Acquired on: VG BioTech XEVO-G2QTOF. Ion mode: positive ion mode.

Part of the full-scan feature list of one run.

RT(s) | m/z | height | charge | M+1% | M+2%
97 | 401.197 | 1.4e2 | - | - | -
98 | 147.080 | 2.8e2 | - | - | -
98 | 172.061 | 1.3e2 | - | - | -
98 | 445.191 | 1.3e2 | - | - | -
99 | 175.026 | 1.7e2 | - | - | -
99 | 189.036 | 1.5e2 | - | - | -
99 | 123.041 | 1.4e2 | - | - | -
99 | 130.969 | 2.5e2 | - | - | -
99 | 202.955 | 2.3e2 | - | - | -
99 | 147.047 | 1.7e2 | - | - | -
99 | 113.961 | 1.4e2 | - | - | -
100 | 153.040 | 3.1e2 | - | - | -
100 | 204.030 | 2.6e2 | - | - | -
100 | 201.956 | 2.4e2 | - | - | -
100 | 138.058 | 2.2e2 | - | - | -
100 | 158.120 | 1.9e2 | - | - | -
100 | 98.983 | 1.6e2 | - | - | -
101 | 344.089 | 1.5e2 | - | - | -
101 | 302.060 | 1.3e2 | - | - | -
103 | 569.172 | 3.8e2 | - | - | -
103 | 159.031 | 3.8e2 | - | - | -
103 | 205.031 | 1.5e2 | - | - | -
103 | 141.958 | 5.2e2 | - | - | -
103 | 443.165 | 1.5e2 | - | - | -
104 | 181.051 | 3.2e2 | - | - | -
104 | 166.085 | 1.5e2 | - | - | -
104 | 244.082 | 8.1e2 | - | - | -
104 | 424.141 | 7.0e2 | 1 | 26 | -
104 | 605.216 | 2.5e2 | - | - | -
104 | 229.158 | 2.3e2 | - | - | -
105 | 424.146 | 6.6e2 | - | - | -
105 | 445.182 | 4.7e2 | - | - | -
105 | 262.097 | 3.3e2 | - | - | -
105 | 119.049 | 2.6e2 | - | - | -
105 | 100.039 | 2.5e2 | - | - | -
105 | 389.112 | 2.4e2 | - | - | -
105 | 82.028 | 2.1e2 | - | - | -
105 | 406.129 | 1.6e2 | - | - | -
105 | 402.192 | 1.5e2 | - | - | -
105 | 226.073 | 1.4e2 | - | - | -
105 | 302.067 | 1.4e2 | - | - | -
106 | 561.230 | 7.6e2 | - | - | -
106 | 101.023 | 6.6e2 | - | - | -
106 | 147.043 | 6.3e2 | - | - | -
106 | 241.153 | 5.2e2 | - | - | -
106 | 188.053 | 4.7e2 | - | - | -
106 | 264.108 | 4.1e2 | - | - | -
106 | 123.044 | 3.7e2 | - | - | -
106 | 222.042 | 2.6e2 | - | - | -
106 | 157.096 | 2.5e2 | - | - | -
106 | 173.129 | 2.4e2 | - | - | -
106 | 104.105 | 2.2e2 | - | - | -
106 | 147.075 | 2.2e2 | - | - | -
107 | 123.042 | 5.4e2 | - | - | -
107 | 159.028 | 4.3e2 | - | - | -
107 | 219.048 | 3.7e2 | - | - | -
107 | 84.042 | 3.4e2 | - | - | -
107 | 138.053 | 2.7e2 | - | - | -
107 | 167.075 | 2.0e2 | - | - | -
107 | 171.111 | 1.5e2 | - | - | -
108 | 142.049 | 6.4e2 | - | - | -
108 | 221.092 | 5.7e2 | - | - | -
108 | 166.072 | 4.9e2 | - | - | -
108 | 176.091 | 3.6e2 | - | - | -
108 | 275.017 | 2.7e2 | - | - | -
108 | 304.171 | 1.4e2 | - | - | -
109 | 307.084 | 7.7e2 | - | - | -
109 | 93.070 | 6.9e2 | - | - | -
109 | 374.144 | 5.0e2 | - | - | -
109 | 325.137 | 4.8e2 | - | - | -
109 | 192.099 | 2.2e2 | - | - | -
111 | 241.156 | 4.1e2 | - | - | -
111 | 408.157 | 3.6e2 | - | - | -
111 | 484.222 | 3.1e2 | - | - | -
111 | 322.106 | 2.5e2 | - | - | -
111 | 408.141 | 2.1e2 | - | - | -
111 | 163.059 | 1.7e2 | - | - | -
111 | 158.003 | 1.6e2 | - | - | -
111 | 158.078 | 1.6e2 | - | - | -
112 | 113.070 | 1.9e2 | - | - | -
112 | 181.050 | 5.5e2 | - | - | -
112 | 136.061 | 5.5e2 | - | - | -
112 | 145.051 | 2.7e2 | - | - | -
112 | 395.204 | 1.7e2 | - | - | -
113 | 229.155 | 4.0e2 | - | - | -
113 | 188.127 | 1.4e2 | - | - | -
114 | 269.151 | 7.0e2 | - | - | -
114 | 391.132 | 6.3e2 | 1 | 23 | -
114 | 349.959 | 3.6e2 | - | - | -
114 | 174.055 | 3.1e2 | - | - | -
114 | 202.180 | 2.8e2 | - | - | -
114 | 229.149 | 2.6e2 | - | - | -
114 | 256.998 | 2.4e2 | - | - | -
115 | 161.044 | 8.7e2 | - | - | -
115 | 153.018 | 8.5e2 | - | - | -
115 | 391.126 | 7.6e2 | 1 | 19 | -
115 | 171.028 | 6.1e2 | - | - | -
115 | 171.065 | 5.2e2 | 1 | 19 | -
115 | 466.005 | 4.2e2 | - | - | -
115 | 245.003 | 3.3e2 | - | - | -
115 | 83.013 | 2.8e2 | - | - | -
115 | 111.007 | 2.2e2 | - | - | -
115 | 407.999 | 2.2e2 | - | - | -
115 | 350.167 | 1.6e2 | - | - | -
115 | 147.029 | 1.5e2 | - | - | -
115 | 305.968 | 1.4e2 | - | - | -
116 | 308.089 | 5.4e2 | - | - | -
116 | 138.055 | 4.9e2 | - | - | -
116 | 422.012 | 4.8e2 | - | - | -
116 | 146.165 | 4.4e2 | - | - | -
116 | 342.136 | 2.1e2 | - | - | -
116 | 552.167 | 2.1e2 | - | - | -
116 | 153.129 | 1.3e2 | - | - | -
116 | 179.080 | 1.3e2 | - | - | -
116 | 619.208 | 7.8e2 | - | - | -
116 | 256.154 | 5.0e2 | - | - | -
116 | 620.222 | 3.3e2 | - | - | -
116 | 514.228 | 2.3e2 | - | - | -
116 | 194.115 | 1.4e2 | - | - | -
116 | 332.160 | 1.4e2 | - | - | -
118 | 125.062 | 4.4e2 | - | - | -
118 | 130.966 | 3.6e2 | - | - | -
118 | 165.052 | 3.4e2 | - | - | -
118 | 212.066 | 1.7e2 | - | - | -
119 | 415.102 | 4.9e2 | - | - | -
119 | 349.088 | 1.9e2 | - | - | -
119 | 111.021 | 1.7e2 | - | - | -
119 | 150.054 | 5.5e2 | - | - | -
119 | 248.111 | 2.6e2 | - | - | -
119 | 170.081 | 2.5e2 | - | - | -
120 | 552.178 | 3.9e2 | - | - | -
120 | 137.059 | 1.8e2 | - | - | -
120 | 180.087 | 8.5e2 | - | - | -
120 | 166.088 | 2.5e2 | - | - | -
120 | 129.022 | 1.7e2 | - | - | -
120 | 104.106 | 1.6e2 | - | - | -
120 | 265.130 | 1.4e2 | - | - | -
120 | 144.103 | 1.4e2 | - | - | -
120 | 445.161 | 1.4e2 | - | - | -
120 | 139.003 | 1.3e2 | - | - | -
121 | 208.062 | 2.7e2 | - | - | -
121 | 142.088 | 2.3e2 | - | - | -
121 | 304.149 | 2.3e2 | - | - | -
121 | 180.102 | 1.5e2 | - | - | -
121 | 364.145 | 1.3e2 | - | - | -
122 | 181.096 | 4.0e2 | - | - | -
122 | 230.099 | 2.7e2 | - | - | -
122 | 163.041 | 2.4e2 | - | - | -
122 | 265.117 | 2.4e2 | - | - | -
122 | 129.016 | 2.1e2 | - | - | -
122 | 204.091 | 2.0e2 | - | - | -
122 | 141.954 | 2.0e2 | - | - | -
123 | 125.565 | 4.7e2 | - | - | -
123 | 481.105 | 4.7e2 | - | - | -
123 | 209.093 | 3.2e2 | - | - | -
123 | 127.039 | 2.5e2 | - | - | -
123 | 120.082 | 2.2e2 | - | - | -
123 | 131.070 | 2.0e2 | - | - | -
123 | 144.068 | 1.5e2 | - | - | -
123 | 397.164 | 1.5e2 | - | - | -
123 | 399.066 | 1.3e2 | - | - | -
123 | 101.023 | 4.6e2 | - | - | -
123 | 128.950 | 3.0e2 | - | - | -
123 | 371.141 | 2.6e2 | - | - | -
123 | 237.085 | 2.4e2 | - | - | -
123 | 119.033 | 2.3e2 | - | - | -
123 | 432.219 | 2.2e2 | - | - | -
123 | 212.086 | 2.1e2 | - | - | -
123 | 183.114 | 2.0e2 | - | - | -
123 | 265.138 | 1.8e2 | - | - | -
123 | 145.050 | 1.7e2 | - | - | -
124 | 247.108 | 7.5e2 | - | - | -
124 | 605.234 | 4.6e2 | - | - | -
124 | 166.084 | 3.3e2 | - | - | -
124 | 309.142 | 2.6e2 | - | - | -
124 | 238.107 | 2.2e2 | - | - | -
124 | 84.043 | 2.2e2 | - | - | -
124 | 155.115 | 1.8e2 | - | - | -
124 | 319.048 | 1.5e2 | - | - | -
124 | 169.979 | 1.4e2 | - | - | -
124 | 141.960 | 2.3e2 | - | - | -
124 | 202.950 | 2.3e2 | - | - | -
124 | 277.600 | 1.7e2 | - | - | -
124 | 186.957 | 1.4e2 | - | - | -
124 | 182.055 | 1.3e2 | - | - | -
125 | 206.100 | 4.0e2 | - | - | -
125 | 538.121 | 2.2e2 | - | - | -
125 | 147.075 | 1.8e2 | - | - | -
125 | 307.083 | 1.7e2 | - | - | -
125 | 413.190 | 1.7e2 | - | - | -
127 | 195.112 | 3.5e2 | - | - | -
127 | 342.133 | 3.2e2 | - | - | -
127 | 306.183 | 3.1e2 | - | - | -
127 | 130.962 | 2.1e2 | - | - | -
128 | 143.035 | 2.9e2 | - | - | -
128 | 281.114 | 4.8e2 | - | - | -
128 | 263.093 | 4.1e2 | - | - | -
128 | 139.074 | 3.5e2 | - | - | -
128 | 182.115 | 5.8e2 | - | - | -
128 | 153.054 | 5.6e2 | - | - | -
